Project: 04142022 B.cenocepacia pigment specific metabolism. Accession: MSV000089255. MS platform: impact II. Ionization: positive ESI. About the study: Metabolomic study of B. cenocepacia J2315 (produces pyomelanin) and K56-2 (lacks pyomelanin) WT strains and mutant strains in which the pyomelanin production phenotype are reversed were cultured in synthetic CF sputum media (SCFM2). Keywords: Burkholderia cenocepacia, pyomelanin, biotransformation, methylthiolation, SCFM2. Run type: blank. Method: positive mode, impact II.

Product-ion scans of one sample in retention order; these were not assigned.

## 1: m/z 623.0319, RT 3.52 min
#mass I
623.0321 81
558.0156 33
540.0068 100
477.9887 56
475.9940 40
455.9883 33
415.9723 29
413.9771 34
393.9709 59
351.9600 23
331.9543 37
290.9280 15
289.9443 25
269.9373 17

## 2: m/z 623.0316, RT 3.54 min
#mass I
623.0319 89
558.0166 41
540.0065 100
477.9901 61
475.9939 48
455.9881 36
415.9722 30
413.9776 35
393.9714 55
353.9573 14
351.9594 26
331.9544 37
291.9394 14
289.9436 20

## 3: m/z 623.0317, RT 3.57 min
#mass I
623.0321 100
558.0176 30
540.0058 84
477.9900 52
475.9939 35
455.9879 34
415.9735 27
413.9768 33
393.9709 50
351.9615 21
331.9542 28
289.9443 17
269.9378 16
125.9913 12

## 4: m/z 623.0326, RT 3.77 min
#mass I
623.0312 97
558.0171 35
540.0064 100
477.9900 53
475.9944 36
455.9890 35
415.9730 30
413.9771 33
393.9709 52
351.9611 20
331.9549 35
289.9424 19
269.9366 16
125.9914 12

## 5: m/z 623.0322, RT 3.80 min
#mass I
623.0330 95
558.0177 34
540.0063 100
477.9892 53
475.9940 38
455.9879 39
415.9732 26
413.9771 30
393.9713 44
351.9601 26
331.9546 29
289.9432 22
269.9382 16
125.9916 16

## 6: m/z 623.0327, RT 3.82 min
#mass I
623.0325 100
558.0167 36
541.0085 14
540.0068 89
477.9901 50
475.9933 35
455.9881 37
415.9723 25
413.9774 30
393.9708 56
351.9595 23
331.9538 30
289.9435 18
269.9366 14

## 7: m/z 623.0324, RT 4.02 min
#mass I
623.0317 100
558.0161 35
540.0063 87
477.9905 52
475.9943 32
455.9873 29
415.9734 24
413.9774 27
393.9705 49
353.9559 13
351.9595 18
331.9544 25
290.9277 14
289.9439 17

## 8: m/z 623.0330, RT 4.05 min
#mass I
623.0318 100
558.0181 38
540.0057 99
477.9897 62
475.9933 39
455.9877 39
415.9730 26
413.9776 37
393.9708 61
351.9605 26
331.9539 33
289.9432 24
269.9380 17
125.9915 16

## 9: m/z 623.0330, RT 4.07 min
#mass I
623.0325 96
558.0186 39
540.0055 100
477.9912 57
475.9936 40
455.9882 36
415.9732 31
413.9776 29
393.9707 52
351.9615 22
331.9536 32
289.9435 23
269.9376 14
125.9924 12

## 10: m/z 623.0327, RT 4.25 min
#mass I
623.0330 95
558.0176 35
540.0067 100
477.9900 51
475.9942 36
455.9883 36
415.9727 26
413.9783 34
393.9709 56
351.9612 25
331.9548 34
289.9441 21
269.9373 17
125.9916 13

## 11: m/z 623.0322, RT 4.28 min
#mass I
623.0323 93
558.0183 36
540.0067 100
477.9901 57
475.9948 46
455.9869 39
415.9726 33
413.9771 36
393.9714 55
351.9609 24
331.9546 38
329.9585 14
289.9444 22
269.9369 16

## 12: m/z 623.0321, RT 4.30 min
#mass I
623.0325 100
558.0175 36
540.0060 87
477.9901 47
475.9947 33
455.9883 33
415.9727 24
413.9780 25
393.9717 49
351.9605 20
331.9542 29
290.9279 13
289.9438 20
125.9916 15

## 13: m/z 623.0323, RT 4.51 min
#mass I
623.0316 100
558.0165 34
540.0058 98
477.9897 57
475.9937 41
455.9883 38
415.9723 31
413.9778 33
393.9710 51
353.9565 14
351.9603 24
331.9547 35
289.9444 21
269.9381 16

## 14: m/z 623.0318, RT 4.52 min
#mass I
623.0319 100
558.0172 33
540.0060 99
477.9891 56
475.9930 39
455.9870 36
415.9724 31
413.9774 33
393.9715 51
351.9616 25
331.9539 36
289.9435 24
269.9372 17
125.9916 15

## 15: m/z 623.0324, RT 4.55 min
#mass I
623.0316 98
558.0159 38
540.0065 100
477.9902 54
475.9938 41
455.9878 34
415.9728 28
413.9776 32
393.9714 53
351.9591 23
331.9539 28
291.9387 15
289.9433 21
269.9370 15

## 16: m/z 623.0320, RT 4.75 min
#mass I
623.0327 98
558.0159 33
540.0060 100
477.9901 48
475.9943 37
455.9868 36
415.9716 29
413.9761 34
393.9705 57
353.9553 14
351.9606 26
331.9540 36
289.9438 22
125.9911 16

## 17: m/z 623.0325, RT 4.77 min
#mass I
623.0315 91
558.0181 36
540.0069 100
477.9897 54
475.9952 38
455.9869 35
415.9728 26
413.9765 32
393.9712 51
351.9602 24
331.9545 35
289.9438 20
269.9369 14
125.9913 14

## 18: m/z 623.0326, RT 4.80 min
#mass I
623.0316 100
558.0176 34
540.0059 90
477.9891 59
475.9934 43
455.9881 36
415.9731 33
413.9770 31
393.9708 54
351.9602 22
331.9537 30
289.9429 23
269.9378 15
125.9915 15

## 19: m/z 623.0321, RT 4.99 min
#mass I
623.0320 83
558.0173 37
540.0067 100
477.9901 55
475.9946 42
455.9887 35
415.9735 26
413.9770 39
393.9706 50
351.9612 24
331.9544 35
291.9401 16
289.9430 20
269.9371 17

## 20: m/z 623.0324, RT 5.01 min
#mass I
623.0314 100
558.0169 31
540.0055 83
477.9892 53
475.9937 39
455.9881 34
415.9728 23
413.9765 29
393.9711 50
351.9595 20
331.9536 31
291.9393 15
289.9443 21
269.9376 13

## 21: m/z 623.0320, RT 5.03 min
#mass I
623.0322 100
558.0171 34
540.0066 94
477.9900 58
475.9943 40
455.9863 32
415.9721 27
413.9770 31
393.9705 48
353.9543 15
351.9609 25
331.9534 29
289.9425 21
269.9374 15

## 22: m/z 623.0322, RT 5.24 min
#mass I
623.0311 100
558.0171 41
540.0065 100
477.9901 60
475.9937 42
455.9875 36
415.9727 30
413.9771 34
393.9715 56
351.9604 30
331.9537 42
290.9275 15
289.9435 27
269.9383 19

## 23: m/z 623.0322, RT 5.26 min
#mass I
623.0316 85
558.0169 38
540.0057 100
477.9890 52
475.9945 42
455.9864 34
415.9730 27
413.9771 31
393.9700 55
351.9608 28
331.9533 33
290.9274 15
289.9427 28
125.9915 18

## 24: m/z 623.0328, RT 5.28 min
#mass I
623.0319 87
558.0161 34
540.0067 100
477.9897 51
475.9939 43
455.9879 34
415.9722 28
413.9770 33
393.9701 58
353.9554 16
351.9604 20
331.9540 33
289.9434 21
269.9369 17

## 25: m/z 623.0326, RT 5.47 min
#mass I
623.0324 89
558.0168 33
540.0066 100
477.9893 57
475.9930 39
455.9883 38
415.9725 28
413.9766 34
393.9704 52
353.9539 16
351.9605 25
331.9538 31
289.9436 18
125.9914 15

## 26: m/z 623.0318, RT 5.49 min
#mass I
623.0317 100
558.0176 39
540.0069 95
477.9900 53
475.9937 45
455.9876 36
415.9729 32
413.9773 37
393.9712 52
351.9612 23
331.9549 34
290.9269 16
289.9437 22
269.9376 17

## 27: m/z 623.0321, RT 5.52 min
#mass I
623.0311 98
558.0178 33
540.0067 100
477.9889 54
475.9943 39
455.9882 37
415.9731 27
413.9779 26
393.9713 52
351.9597 26
333.9510 13
331.9545 32
289.9446 19
269.9375 14

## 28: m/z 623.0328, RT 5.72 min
#mass I
623.0316 94
558.0170 32
540.0065 100
477.9903 60
475.9948 37
455.9880 36
415.9731 26
413.9765 29
393.9713 54
353.9563 14
351.9600 25
331.9539 38
289.9428 26
269.9365 22

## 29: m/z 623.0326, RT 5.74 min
#mass I
623.0320 100
558.0177 38
540.0062 95
477.9904 56
475.9939 36
455.9885 33
415.9727 25
413.9775 27
393.9706 57
351.9621 19
331.9539 30
290.9293 15
289.9445 27
269.9363 14

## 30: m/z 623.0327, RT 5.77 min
#mass I
623.0319 100
558.0165 37
540.0062 97
477.9901 61
475.9943 37
455.9890 36
415.9720 33
413.9774 37
393.9704 47
351.9607 22
331.9542 33
289.9429 25
269.9359 15
125.9916 16

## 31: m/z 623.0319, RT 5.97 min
#mass I
623.0320 76
558.0173 33
540.0060 100
477.9894 54
475.9928 38
455.9868 37
415.9726 29
413.9775 30
393.9710 54
351.9602 24
331.9533 34
290.9270 13
289.9435 21
269.9363 16

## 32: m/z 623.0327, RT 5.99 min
#mass I
623.0313 100
558.0167 37
540.0065 95
477.9900 60
475.9944 39
455.9878 32
415.9726 25
413.9770 30
393.9709 44
351.9598 20
331.9535 32
290.9268 15
289.9439 22
269.9362 17

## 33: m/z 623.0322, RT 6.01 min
#mass I
623.0317 93
558.0159 41
540.0059 100
477.9892 60
475.9928 40
455.9867 40
415.9719 30
413.9771 36
393.9703 52
351.9598 24
331.9545 33
289.9438 22
269.9373 14
125.9910 17

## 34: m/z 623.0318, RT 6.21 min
#mass I
623.0320 93
558.0161 36
540.0063 100
477.9893 62
475.9942 42
455.9882 38
415.9735 30
413.9767 37
393.9709 55
351.9586 25
331.9543 34
291.9386 15
289.9437 25
269.9372 18

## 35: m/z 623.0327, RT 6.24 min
#mass I
623.0316 98
558.0169 43
540.0064 100
477.9896 58
475.9939 46
455.9875 46
415.9722 29
413.9778 41
393.9710 69
351.9607 26
331.9543 44
290.9286 19
289.9434 31
269.9371 21

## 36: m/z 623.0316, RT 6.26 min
#mass I
623.0319 99
558.0165 41
540.0060 100
477.9903 61
475.9943 41
455.9879 37
415.9728 32
413.9776 36
393.9705 55
351.9599 27
331.9545 37
290.9282 16
289.9432 19
269.9371 20

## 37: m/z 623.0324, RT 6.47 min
#mass I
623.0323 100
558.0181 33
540.0065 100
477.9897 56
475.9932 36
455.9882 38
415.9732 31
413.9762 36
393.9702 53
351.9595 30
331.9547 30
290.9266 16
289.9441 21
269.9366 19

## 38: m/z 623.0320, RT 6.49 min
#mass I
623.0313 100
558.0178 37
540.0068 93
477.9903 57
475.9938 43
455.9875 36
415.9722 25
413.9763 32
393.9703 53
351.9612 21
331.9543 32
290.9279 15
289.9434 21
269.9376 18

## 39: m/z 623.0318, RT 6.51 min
#mass I
623.0320 91
558.0153 33
540.0071 100
477.9902 53
475.9933 41
455.9871 38
415.9731 27
413.9764 32
393.9709 58
351.9608 25
331.9551 36
291.9389 16
289.9428 22
125.9910 16

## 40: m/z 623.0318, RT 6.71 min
#mass I
623.0318 91
558.0164 36
540.0057 100
477.9896 59
475.9946 44
455.9872 35
415.9738 25
413.9768 37
393.9706 49
351.9607 23
331.9534 32
289.9428 27
269.9364 17
125.9911 16

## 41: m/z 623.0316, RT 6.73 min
#mass I
623.0322 100
558.0179 34
540.0066 86
477.9886 43
475.9933 36
455.9875 32
415.9730 21
413.9771 31
393.9706 49
351.9606 21
331.9535 32
291.9391 13
289.9426 19
269.9363 17

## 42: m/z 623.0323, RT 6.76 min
#mass I
623.0326 95
558.0192 34
540.0071 100
477.9893 53
475.9951 44
455.9878 39
415.9725 33
413.9771 37
393.9701 53
351.9611 22
331.9534 33
291.9390 14
289.9430 23
269.9364 18

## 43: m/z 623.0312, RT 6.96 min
#mass I
623.0323 97
558.0178 37
540.0065 100
477.9899 58
475.9935 40
455.9874 39
415.9737 29
413.9767 33
393.9708 61
351.9610 23
331.9533 36
291.9386 13
289.9431 24
269.9364 19

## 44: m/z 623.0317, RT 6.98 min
#mass I
623.0325 98
558.0174 38
540.0070 100
477.9901 59
475.9938 38
455.9871 38
415.9729 27
413.9767 36
393.9713 56
353.9554 15
351.9614 22
331.9549 34
290.9276 14
289.9431 22

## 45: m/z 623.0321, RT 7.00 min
#mass I
623.0325 97
558.0173 35
540.0060 100
477.9887 57
475.9945 47
455.9879 37
415.9725 28
413.9766 39
393.9702 59
351.9600 27
331.9538 38
291.9379 16
289.9431 23
269.9368 15

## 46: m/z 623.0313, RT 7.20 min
#mass I
623.0317 100
558.0175 29
540.0068 84
477.9892 54
475.9939 40
455.9874 36
415.9722 25
413.9762 35
393.9706 49
351.9597 26
331.9538 35
291.9385 16
289.9433 22
125.9910 17

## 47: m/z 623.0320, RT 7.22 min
#mass I
623.0322 98
558.0173 34
540.0064 100
477.9895 50
475.9954 38
455.9869 36
415.9736 28
413.9774 30
393.9716 55
351.9602 16
331.9537 33
290.9273 15
289.9431 20
269.9360 15

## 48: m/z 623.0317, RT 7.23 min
#mass I
623.0310 100
558.0167 35
540.0062 82
477.9883 51
475.9935 32
455.9878 33
415.9734 20
413.9769 28
393.9712 44
351.9600 19
331.9541 27
289.9428 23
269.9373 15
125.9910 13

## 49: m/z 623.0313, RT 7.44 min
#mass I
623.0320 100
558.0161 42
540.0056 96
477.9886 59
475.9940 40
455.9871 39
415.9735 30
413.9771 40
393.9710 62
351.9600 28
331.9536 34
291.9393 18
289.9430 26
125.9906 17

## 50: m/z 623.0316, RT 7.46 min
#mass I
623.0332 91
558.0173 35
540.0074 100
477.9906 54
475.9944 33
455.9886 38
415.9724 24
413.9769 36
393.9712 49
353.9565 14
351.9604 27
331.9551 28
290.9286 18
289.9440 16

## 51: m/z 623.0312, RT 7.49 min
#mass I
623.0318 100
558.0165 36
540.0068 92
477.9901 52
475.9945 45
455.9879 35
415.9731 31
413.9781 31
393.9713 54
351.9606 25
331.9539 37
290.9281 15
289.9439 23
269.9362 17

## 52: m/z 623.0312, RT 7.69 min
#mass I
623.0316 86
558.0164 31
540.0063 100
477.9891 51
475.9929 40
455.9873 34
415.9715 25
413.9777 33
393.9701 55
351.9599 24
331.9535 37
290.9273 16
289.9431 22
125.9905 16

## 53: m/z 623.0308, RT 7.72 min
#mass I
623.0314 100
558.0185 28
540.0057 83
477.9904 43
475.9949 28
455.9872 24
415.9723 22
413.9770 25
393.9703 41
351.9593 23
331.9541 25
289.9422 17
269.9361 11
125.9907 12

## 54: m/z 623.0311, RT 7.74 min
#mass I
623.0311 100
558.0161 25
540.0054 84
477.9892 45
475.9950 30
457.9834 10
455.9878 31
415.9739 20
413.9774 27
393.9710 41
351.9600 14
331.9540 22
289.9432 20
269.9366 10

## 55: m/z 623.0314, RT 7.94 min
#mass I
623.0331 100
558.0168 38
540.0069 98
477.9901 59
475.9941 39
455.9882 41
415.9727 26
413.9766 31
393.9713 59
351.9604 27
331.9534 38
290.9282 16
289.9438 23
269.9361 17

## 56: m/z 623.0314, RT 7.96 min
#mass I
623.0314 100
558.0167 28
540.0061 86
477.9899 53
475.9947 33
455.9871 31
415.9733 25
413.9768 32
393.9719 47
351.9610 25
331.9543 31
289.9446 23
269.9375 18
125.9908 14

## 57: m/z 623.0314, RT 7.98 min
#mass I
623.0324 100
558.0169 28
540.0063 78
477.9894 42
475.9952 35
455.9878 22
415.9727 20
413.9778 24
393.9708 40
351.9614 20
331.9531 24
291.9397 11
290.9281 13
289.9428 19

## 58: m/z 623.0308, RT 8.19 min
#mass I
623.0324 100
558.0170 37
540.0065 99
477.9900 55
475.9938 43
455.9880 44
415.9724 28
413.9777 37
393.9709 61
351.9612 30
331.9538 34
291.9392 16
289.9428 22
269.9365 18

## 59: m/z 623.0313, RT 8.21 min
#mass I
623.0328 89
558.0175 30
541.0101 15
540.0062 100
477.9891 52
475.9936 40
455.9886 37
415.9735 29
413.9776 33
393.9717 51
353.9565 15
351.9601 19
331.9539 34
289.9431 25

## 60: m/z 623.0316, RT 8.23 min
#mass I
623.0322 100
558.0181 28
540.0060 80
477.9904 54
475.9933 36
455.9877 29
415.9738 24
413.9768 30
393.9703 46
351.9595 19
331.9537 32
290.9284 12
289.9437 20
269.9376 15

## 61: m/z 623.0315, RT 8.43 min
#mass I
623.0324 100
558.0179 36
540.0062 97
477.9890 58
475.9937 39
455.9873 41
415.9730 27
413.9763 29
393.9712 55
351.9608 25
331.9540 33
289.9442 19
269.9359 13
125.9910 15

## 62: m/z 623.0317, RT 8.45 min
#mass I
623.0318 99
558.0168 37
540.0063 100
477.9900 60
475.9942 40
455.9872 35
415.9722 27
413.9775 33
393.9709 50
353.9564 14
351.9601 23
331.9545 32
289.9432 24
269.9371 16

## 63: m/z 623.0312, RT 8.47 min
#mass I
623.0320 100
558.0168 38
540.0068 96
477.9895 61
475.9935 45
455.9867 41
415.9738 28
413.9774 33
393.9703 59
353.9554 13
351.9606 29
331.9537 39
291.9396 15
289.9430 25

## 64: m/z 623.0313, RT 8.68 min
#mass I
623.0324 100
558.0161 37
540.0067 98
477.9893 56
475.9948 42
455.9879 37
415.9726 29
413.9761 34
393.9709 52
353.9573 14
351.9614 25
331.9540 35
289.9427 20
269.9372 17

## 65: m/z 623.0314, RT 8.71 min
#mass I
623.0317 100
558.0175 23
540.0063 72
477.9888 38
475.9953 29
457.9826 9
455.9865 23
415.9719 17
413.9772 23
393.9716 32
351.9594 14
331.9541 21
289.9437 13
287.9473 9

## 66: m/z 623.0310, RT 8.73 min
#mass I
623.0323 100
558.0152 26
540.0070 73
477.9893 41
475.9939 27
455.9876 26
415.9723 25
413.9771 27
393.9704 39
351.9603 20
331.9545 24
290.9261 12
289.9427 16
269.9367 13

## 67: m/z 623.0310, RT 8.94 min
#mass I
623.0323 96
558.0200 32
540.0064 100
477.9904 53
475.9935 38
455.9866 36
415.9735 22
413.9765 31
393.9715 53
351.9596 23
331.9542 32
289.9426 21
269.9362 13
125.9907 16

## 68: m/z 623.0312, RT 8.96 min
#mass I
623.0316 100
558.0173 31
540.0067 99
477.9905 61
475.9951 36
455.9867 35
415.9728 28
413.9765 29
393.9705 51
351.9592 22
331.9545 37
291.9391 18
289.9431 21
269.9367 15

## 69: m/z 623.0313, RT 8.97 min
#mass I
623.0318 100
558.0175 35
540.0061 99
477.9890 57
475.9929 38
455.9881 35
415.9731 23
413.9770 37
393.9706 63
351.9601 26
331.9544 31
290.9267 14
289.9428 22
125.9912 16

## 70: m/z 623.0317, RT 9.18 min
#mass I
623.0325 100
558.0165 35
540.0072 95
477.9896 51
475.9954 35
457.9844 14
455.9873 35
415.9739 26
413.9770 28
393.9711 44
351.9606 21
331.9549 31
290.9261 13
289.9435 23

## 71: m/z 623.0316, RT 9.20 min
#mass I
623.0316 100
558.0161 35
540.0065 100
477.9904 50
475.9934 43
455.9888 34
415.9744 24
413.9766 35
393.9708 50
351.9598 24
331.9539 35
290.9273 17
289.9441 22
125.9911 17

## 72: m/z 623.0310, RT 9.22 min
#mass I
623.0320 100
558.0169 34
540.0063 93
477.9899 57
475.9935 35
455.9877 36
415.9737 25
413.9769 28
393.9702 49
351.9600 24
331.9536 30
291.9399 14
289.9430 21
269.9363 15

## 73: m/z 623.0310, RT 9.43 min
#mass I
623.0322 100
558.0166 32
540.0069 92
477.9897 56
475.9943 37
455.9870 29
415.9742 19
413.9781 29
393.9716 49
351.9585 20
331.9545 30
290.9273 15
289.9435 17
125.9906 16

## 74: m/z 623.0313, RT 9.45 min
#mass I
623.0312 100
558.0162 35
540.0057 99
477.9904 51
475.9942 34
455.9881 33
415.9728 29
413.9771 26
393.9710 47
353.9563 14
351.9607 21
331.9537 30
289.9427 20
269.9358 15

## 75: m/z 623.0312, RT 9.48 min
#mass I
623.0318 100
558.0162 34
540.0067 84
477.9898 45
475.9946 30
455.9863 30
415.9716 23
413.9762 26
393.9705 43
353.9539 12
351.9599 19
331.9549 31
289.9438 17
269.9367 14

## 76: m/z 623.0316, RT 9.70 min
#mass I
623.0309 100
558.0168 31
540.0057 84
477.9903 52
475.9941 40
457.9821 13
455.9881 39
415.9726 23
413.9780 29
393.9708 53
351.9596 16
331.9552 25
289.9432 18
269.9369 16

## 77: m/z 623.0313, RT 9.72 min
#mass I
623.0323 99
558.0165 36
540.0064 100
477.9896 55
475.9929 43
455.9884 41
415.9733 28
413.9765 32
393.9709 56
351.9601 26
331.9532 38
291.9397 14
289.9436 22
269.9366 15

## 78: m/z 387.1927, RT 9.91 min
#mass I
387.1930 39
332.1331 8
331.1303 53
275.0689 5
231.0787 6
227.0489 5
193.0251 3
176.0198 6
175.0151 100
101.0589 5
83.0482 10
71.0485 4

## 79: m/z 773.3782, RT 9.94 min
#mass I
773.3781 4
389.1979 2
388.1962 19
387.1927 97
332.1347 16
331.1304 100
275.0683 7
231.0779 8
175.0153 12
83.0485 2

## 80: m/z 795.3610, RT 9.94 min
#mass I
795.3607 13
792.8535 2
599.7626 2
411.1826 2
410.1792 21
409.1749 100
387.1938 2
331.1326 2

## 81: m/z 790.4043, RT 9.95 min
#mass I
773.3794 2
599.2593 4
409.1758 15
406.1664 2
405.2238 2
404.2201 10
389.1988 3
388.1967 19
387.1930 100
332.1338 8
331.1309 60
175.0156 3

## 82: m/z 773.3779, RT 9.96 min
#mass I
773.3780 4
389.2003 2
388.1973 19
387.1936 95
332.1344 15
331.1306 100
275.0681 7
231.0779 7
175.0153 12
83.0486 2

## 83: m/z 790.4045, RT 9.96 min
#mass I
599.7604 2
599.2601 4
409.1756 15
406.1674 3
405.2242 2
404.2198 10
389.1992 2
388.1970 22
387.1935 100
332.1343 9
331.1307 64
175.0154 2

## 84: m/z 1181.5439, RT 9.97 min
#mass I
797.3654 3
796.3638 11
795.3599 27
792.8536 3
792.3518 3
599.7614 3
599.2590 4
411.1812 2
410.1790 19
409.1751 100

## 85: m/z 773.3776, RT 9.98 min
#mass I
773.3782 3
388.1970 17
387.1935 82
332.1342 15
331.1308 100
275.0681 8
231.0783 8
175.0153 12
83.0484 3

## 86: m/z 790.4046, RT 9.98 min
#mass I
773.3778 2
599.2601 5
409.1758 16
406.1680 4
405.2231 2
404.2198 10
389.2000 2
388.1965 20
387.1932 100
332.1341 9
331.1308 62
231.0779 2
175.0158 2

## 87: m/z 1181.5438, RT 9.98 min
#mass I
797.3662 3
796.3629 11
795.3598 30
792.8528 3
792.3504 3
599.7623 3
599.2575 3
411.1819 2
410.1791 19
409.1752 100

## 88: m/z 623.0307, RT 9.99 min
#mass I
623.0325 100
558.0184 27
540.0071 89
477.9910 50
475.9948 31
455.9879 32
415.9735 23
413.9774 27
393.9718 42
351.9627 22
331.9539 29
329.9572 13
289.9423 22
269.9374 14

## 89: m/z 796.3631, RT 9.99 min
#mass I
796.3649 5
411.1812 3
410.1789 19
409.1753 100

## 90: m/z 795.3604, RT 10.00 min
#mass I
795.3607 13
599.7637 2
599.2602 2
411.1803 2
410.1790 18
409.1754 100

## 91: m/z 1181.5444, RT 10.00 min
#mass I
797.3654 3
796.3641 12
795.3611 32
792.8549 2
792.3516 2
599.7616 3
599.2592 3
411.1815 3
410.1791 19
409.1752 100
